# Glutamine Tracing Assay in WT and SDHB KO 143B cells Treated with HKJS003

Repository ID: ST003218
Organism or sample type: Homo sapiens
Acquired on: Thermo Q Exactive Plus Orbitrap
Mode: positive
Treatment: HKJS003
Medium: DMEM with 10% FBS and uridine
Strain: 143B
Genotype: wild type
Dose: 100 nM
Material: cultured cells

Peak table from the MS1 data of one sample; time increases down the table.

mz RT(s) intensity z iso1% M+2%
204.135 507 1.6e5 - - -
329.193 507 1.4e5 - - -
134.045 507 9.6e4 - - -
244.166 509 4.6e5 - - -
174.128 509 1.6e5 - - -
98.072 509 1.6e5 - - -
156.991 509 1.5e5 - - -
156.150 509 1.0e5 - - -
109.095 509 9.2e4 - - -
211.200 509 7.1e4 - - -
117.066 510 2.2e5 - - -
267.098 510 2.0e5 - - -
357.072 510 1.5e5 - - -
72.045 510 1.4e5 - - -
118.123 510 1.3e5 - - -
120.045 510 1.2e5 - - -
438.379 510 1.1e5 - - -
91.053 510 1.0e5 - - -
131.082 510 1.0e5 - - -
279.159 511 2.0e5 - - -
75.057 511 1.8e5 - - -
331.078 511 1.5e5 - - -
125.038 511 1.2e5 - - -
151.036 511 1.1e5 - - -
99.056 511 1.0e5 - - -
337.085 513 2.3e5 - - -
334.087 513 1.6e5 - - -
648.188 513 1.6e5 - - -
647.190 513 1.6e5 - - -
128.071 513 1.4e5 - - -
332.068 513 1.4e5 - - -
210.197 514 4.8e5 - - -
146.981 514 2.9e5 - - -
262.129 514 2.2e5 - - -
93.045 514 1.7e5 - - -
308.109 514 1.6e5 - - -
642.173 514 1.5e5 - - -
323.145 514 1.3e5 - - -
665.153 514 7.5e4 - - -
185.165 514 7.4e4 - - -
